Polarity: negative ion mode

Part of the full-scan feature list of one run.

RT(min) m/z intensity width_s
8.70 102.951 3.1e1 5
8.70 235.928 8.1e0 4
8.70 135.898 7.1e0 6
8.72 649.138 1.7e1 7
8.73 183.017 1.6e1 7
8.73 114.940 1.1e1 4
8.74 134.986 1.2e1 5
8.74 155.861 6.1e0 3
8.74 187.854 1.7e1 6
8.74 101.936 1.4e1 8
8.74 118.993 1.2e1 3
8.74 168.987 3.0e0 4
8.75 104.927 5.1e0 2
8.76 145.930 2.2e1 5
8.76 103.923 1.6e1 4
8.77 173.877 1.7e1 4
8.79 112.983 1.2e1 4
8.79 127.927 8.1e0 6
8.80 125.931 2.3e1 18
8.80 235.919 6.2e0 3
8.81 144.926 3.5e1 7
8.82 648.124 8.1e0 4
8.83 125.872 8.1e0 6
8.83 379.792 6.1e0 5
8.84 145.929 2.3e1 6
8.84 577.103 9.1e0 5
8.84 449.138 5.1e0 5
8.85 126.933 7.1e0 3
8.85 100.933 4.4e1 59
8.85 145.933 1.8e1 5
8.86 103.920 1.9e1 16
8.86 162.983 1.8e1 22
8.86 174.876 1.6e1 3
8.87 102.948 3.7e1 32
8.87 117.932 2.4e1 9
8.87 173.874 1.8e1 5
8.87 128.933 6.1e0 3
8.88 146.942 1.9e1 11
8.88 134.896 9.1e0 6
8.88 576.120 8.1e0 5
8.89 114.935 2.0e1 7
8.89 199.851 1.1e1 7
8.89 147.899 7.4e0 2
8.90 190.924 1.1e1 6
8.90 127.871 7.1e0 5
8.91 135.906 9.1e0 3
8.91 378.773 8.1e0 4
8.92 137.010 4.5e1 70
8.92 218.869 1.2e1 10
8.93 187.854 1.3e1 4
8.94 101.938 1.1e1 4
8.96 871.243 1.4e1 4
8.96 134.891 9.1e0 5
8.96 474.147 5.1e0 4
8.96 528.090 3.4e1 12
8.96 206.970 2.7e1 10
8.96 510.023 1.5e1 5
8.96 1016.197 7.1e0 4
8.96 694.336 7.1e0 4
8.97 511.094 4.8e1 5
8.97 520.058 2.0e1 6
8.97 647.995 1.5e1 3
8.97 118.931 1.4e1 9
8.97 134.986 1.3e1 9
8.98 647.009 4.2e1 12
8.98 117.927 2.4e1 3
8.98 825.237 1.5e1 3
8.98 134.993 1.2e1 3
8.98 659.017 1.1e1 4
8.99 658.032 7.1e0 5
8.99 503.088 5.3e0 4
9.00 678.017 2.4e1 6
9.01 631.026 1.3e1 5
9.01 556.996 1.1e1 4
9.05 676.016 2.5e1 13
9.06 128.928 4.1e0 5
9.07 114.934 1.4e1 10
9.07 134.989 1.1e1 5
9.07 123.905 6.5e0 5
9.07 143.988 6.1e0 3
9.07 114.938 2.3e1 16
9.07 585.013 7.2e0 4
9.08 170.872 5.1e0 6
9.08 225.898 3.0e0 6
9.09 221.153 3.1e1 4
9.09 501.124 2.1e1 7
9.10 580.054 1.3e1 5
9.10 576.096 5.1e0 4
9.10 126.929 5.1e0 4
9.10 401.803 3.0e0 6
9.11 103.925 1.3e1 4
9.11 104.930 5.1e0 7
9.12 162.986 1.7e1 3
9.12 618.056 6.1e0 6
9.12 173.934 6.1e0 5
9.12 173.876 1.8e1 5
9.12 501.133 1.5e1 5
9.13 102.950 3.0e1 15
9.13 580.068 1.3e1 5
9.13 171.935 1.1e1 5
